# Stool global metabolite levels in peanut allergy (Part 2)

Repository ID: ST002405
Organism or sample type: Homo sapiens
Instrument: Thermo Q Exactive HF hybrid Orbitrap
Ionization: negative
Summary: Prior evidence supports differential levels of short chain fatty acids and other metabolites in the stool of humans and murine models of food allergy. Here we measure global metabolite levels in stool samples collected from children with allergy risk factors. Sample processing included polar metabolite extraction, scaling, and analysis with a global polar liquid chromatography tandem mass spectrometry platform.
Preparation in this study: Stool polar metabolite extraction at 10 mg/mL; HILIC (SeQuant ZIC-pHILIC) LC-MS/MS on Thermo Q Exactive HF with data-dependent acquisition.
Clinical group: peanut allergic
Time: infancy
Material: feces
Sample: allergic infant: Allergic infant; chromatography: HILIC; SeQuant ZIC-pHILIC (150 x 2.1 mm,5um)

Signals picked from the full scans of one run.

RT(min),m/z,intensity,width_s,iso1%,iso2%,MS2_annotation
4.88,125.0347,7.0e6,37,3,-,
4.88,224.1040,4.3e6,24,6,-,
4.88,389.1932,1.4e6,79,15,-,C17H29N2O8-
4.88,285.1709,1.1e6,56,-,-,
4.96,87.0586,1.4e6,8,-,-,
4.96,151.0506,1.0e6,21,-,-,
4.96,176.0382,4.7e5,37,-,-,
5.01,201.1241,4.7e6,47,8,-,
5.01,87.0585,2.4e6,8,-,-,
5.01,87.0293,2.1e6,5,-,-,
5.01,195.0658,1.5e6,35,9,-,
5.01,119.0163,1.2e6,29,-,-,
5.01,272.1251,4.9e5,43,-,-,
5.01,302.1721,4.8e5,51,-,-,
5.07,213.1242,1.0e6,94,10,-,
5.09,87.0294,2.9e6,5,-,-,
5.12,113.0346,5.8e6,15,2,-,
5.12,236.0982,7.5e5,108,31,-,
5.14,248.0231,4.4e5,19,-,-,
5.18,193.0502,1.7e6,27,10,-,
5.18,259.0934,5.7e5,33,-,-,
5.18,386.1720,4.3e5,32,-,-,
5.20,253.1306,1.9e7,27,8,-,
5.20,87.0586,3.6e6,8,6,-,
5.20,192.5820,8.0e5,64,25,-,
5.20,144.0659,6.3e5,47,-,-,
5.26,87.0586,3.8e6,21,-,-,
5.26,87.0298,2.4e6,18,-,-,
5.26,138.0189,1.9e6,22,6,-,
5.26,232.1380,5.8e5,49,-,-,
5.26,184.0610,4.7e5,38,-,-,
5.26,125.0350,4.5e5,15,-,-,
5.31,87.0441,2.5e8,29,5,-,
5.33,165.0550,3.1e7,27,-,-,
5.33,231.1349,7.0e6,45,-,-,
5.33,296.1139,5.1e5,38,23,-,
5.33,284.1251,4.5e5,69,19,-,
5.41,166.0585,2.0e6,25,-,-,
5.41,246.1345,7.6e5,38,-,-,
5.44,210.0882,9.8e6,24,7,-,
5.44,87.0590,1.8e6,8,-,-,
5.44,188.0560,1.6e6,36,-,-,
5.44,141.0550,1.1e6,27,7,-,
5.51,178.0466,2.0e6,23,12,-,
5.51,375.1772,1.3e6,48,-,-,
5.51,238.0719,5.2e5,24,12,-,
5.54,122.0238,1.1e7,24,4,-,
5.54,227.0671,4.9e5,22,12,11,
5.62,213.0879,4.3e6,27,6,-,
5.62,215.1035,4.7e5,32,12,-,
5.65,166.0174,2.8e6,19,3,3,
5.72,225.0880,4.5e7,32,11,-,
5.72,171.0386,2.0e6,23,11,-,
5.72,277.1193,1.2e6,32,-,-,
5.72,264.9802,6.7e5,16,-,-,
5.75,147.0655,1.2e7,24,3,1,
5.75,161.0450,1.9e6,59,-,-,
5.78,264.9782,7.3e5,21,10,-,
5.80,158.0453,1.4e6,23,6,-,
5.80,339.0933,9.2e5,32,-,-,
5.80,159.0293,9.0e5,21,-,-,
5.80,265.1366,5.2e5,13,-,-,
5.83,265.0568,8.6e7,31,10,-,
5.83,111.0190,2.2e7,18,2,-,
5.83,531.1207,3.3e6,24,14,4,
5.86,513.1098,8.6e5,38,21,-,
5.89,153.0187,1.8e6,15,5,-,
5.92,103.0390,4.7e6,21,1,-,
5.94,187.1084,5.1e6,38,-,-,
5.94,262.1299,1.9e6,31,-,-,
5.94,267.0606,9.9e5,29,-,-,
5.94,265.1338,6.8e5,12,9,-,
5.94,182.0455,6.8e5,22,10,-,
5.97,165.0413,1.9e6,16,6,-,
5.97,208.0755,1.0e6,25,-,-,
6.06,156.0660,6.6e5,27,8,-,
6.06,181.0172,5.2e5,23,-,-,
6.10,258.1461,1.1e6,36,-,-,
6.12,217.1192,7.4e6,43,-,-,C9H17N2O4-
6.12,211.0722,6.1e6,26,7,-,
6.15,175.0244,5.3e5,19,-,-,
6.15,202.0718,4.6e5,25,-,-,
6.15,349.1617,4.3e5,37,18,-,
6.24,73.0395,7.4e5,5,-,-,
6.24,73.0169,6.1e5,4,-,-,
6.29,230.0886,4.9e5,33,-,-,
6.32,177.0399,4.9e6,20,3,-,
6.32,73.0398,9.6e5,6,4,-,
6.32,270.1097,8.6e5,27,13,-,
6.34,73.0284,6.4e7,21,4,-,
6.34,218.1032,1.1e7,24,6,-,
6.36,174.0556,5.0e5,17,-,-,
6.38,73.0398,9.7e5,4,-,-,
6.38,218.9965,7.8e5,15,7,5,
6.43,73.0395,7.0e5,12,-,-,
6.43,73.0170,5.9e5,14,-,-,
6.46,188.0560,3.5e6,22,-,-,
6.46,174.0403,1.9e6,29,3,-,
6.48,207.0882,5.0e5,19,8,-,
6.48,206.0455,4.4e5,20,-,-,
6.53,244.1302,1.1e6,29,8,-,
6.53,174.0768,4.7e5,22,6,-,
6.55,130.0502,8.9e5,19,-,-,
6.55,190.0176,4.8e5,16,-,-,
6.57,147.0656,1.0e6,24,4,-,
6.57,251.0785,4.6e5,18,11,-,
6.60,133.0498,1.7e7,21,3,-,
6.60,181.0502,2.7e6,17,-,-,
6.60,166.0175,8.5e5,15,3,4,
6.63,164.0573,7.8e5,15,6,-,
6.68,169.0614,1.0e6,17,4,-,
6.68,191.0193,8.8e5,25,7,-,
6.68,175.0244,5.6e5,21,-,-,
6.71,112.0506,1.9e6,15,2,4,
6.71,439.1723,1.1e6,28,19,-,C20H27N2O9-
6.73,129.0186,4.6e5,28,-,-,
6.76,185.0452,8.7e5,20,-,-,
6.79,112.9847,7.1e5,90,-,-,
6.82,173.0927,1.2e6,27,5,-,
6.82,326.1358,1.0e6,29,13,-,
6.82,215.1034,7.3e5,73,-,-,
6.82,471.0992,4.7e5,29,-,-,
6.84,111.0190,1.0e7,20,2,1,
6.84,243.0623,6.0e6,20,5,-,
6.84,103.0390,5.1e6,21,1,-,
6.93,248.1139,1.0e6,28,9,-,
6.93,292.1403,7.3e5,32,-,-,
6.93,194.9965,6.8e5,18,4,-,
6.93,306.0580,6.1e5,18,8,-,
7.01,289.1407,2.0e6,21,9,-,
7.04,164.0710,4.0e7,19,10,-,
7.09,160.0609,4.9e6,24,3,-,
7.09,188.0924,1.2e6,28,-,-,
7.09,174.0984,8.0e5,17,-,-,
7.11,203.1034,2.4e6,26,-,-,
7.11,439.0728,5.7e5,33,-,-,
7.11,163.0244,5.1e5,27,-,-,
7.17,135.0303,5.9e6,18,2,-,
7.21,172.0610,1.4e6,23,6,-,
7.24,165.0762,4.9e5,10,-,-,
7.24,135.0655,4.6e5,15,-,-,
7.26,89.0233,3.1e7,24,2,-,
7.26,107.0492,2.2e6,19,3,-,
7.26,121.0287,7.5e5,23,-,-,
7.26,143.1022,7.3e5,9,-,-,
7.29,91.0389,7.5e6,18,1,2,
7.31,151.0392,1.5e7,23,5,-,
7.31,143.0392,1.1e6,11,-,-,
7.41,143.1010,1.9e6,14,-,-,
7.44,147.0290,1.9e6,15,4,-,
7.52,143.0705,2.0e8,26,8,-,
7.52,375.1772,6.3e5,27,23,-,
7.52,180.0522,5.8e5,18,6,-,
7.54,498.2208,4.5e5,23,23,-,
7.57,143.0394,2.2e6,22,8,-,
7.57,130.0593,8.9e5,11,-,-,
7.57,243.1236,7.0e5,11,-,-,
7.60,143.1010,1.9e6,9,-,-,
7.62,130.0863,8.0e7,19,6,-,
7.62,204.0873,1.1e6,19,7,-,
7.62,137.1038,8.5e5,18,-,-,
7.62,267.0830,5.7e5,13,-,-,
7.65,184.0722,1.3e6,14,7,-,
7.67,481.0835,1.1e6,11,18,-,
7.67,130.0602,7.5e5,20,-,-,
7.67,424.1838,5.4e5,16,31,-,
7.70,196.0722,6.1e5,13,-,-,
7.70,292.1036,5.7e5,20,-,-,
7.70,337.1518,5.1e5,13,18,-,
7.73,161.0450,1.7e6,26,-,-,
7.73,191.0304,1.2e6,12,-,-,
7.73,375.1408,7.9e5,30,-,-,
7.76,257.0779,1.3e7,9,7,-,
7.76,133.0497,1.4e6,10,-,-,
7.76,279.0596,1.1e6,9,-,-,
7.76,150.0165,7.7e5,15,-,-,
7.76,276.1086,5.8e5,12,-,-,
7.76,119.0342,5.2e5,20,-,-,
7.79,128.0344,5.7e8,12,6,-,
7.79,155.0091,3.6e6,9,2,-,
7.79,190.0716,1.4e6,12,-,-,
7.79,335.0885,1.1e6,10,-,-,
7.79,268.0938,1.0e6,9,7,-,
7.79,129.0317,1.0e6,12,-,-,
7.79,265.0940,7.6e5,14,11,-,
7.79,111.0193,6.6e5,12,-,-,
7.79,230.1142,5.3e5,23,10,-,
7.81,139.0504,2.0e7,12,3,-,
7.81,128.0089,3.3e6,14,6,11,
7.81,426.1256,1.1e6,14,19,-,
7.81,111.0188,6.4e5,15,-,-,
7.85,128.0606,3.5e6,7,-,-,
7.85,103.0391,6.5e5,14,-,-,
7.87,206.0455,1.3e7,14,10,1,
7.87,199.0721,2.6e6,14,5,-,
7.87,267.0734,1.1e6,22,13,-,
7.87,405.1517,4.7e5,10,23,-,
7.90,202.0718,2.5e7,13,5,1,
7.93,500.1621,4.6e5,13,15,-,
7.93,289.0865,4.4e5,12,-,-,
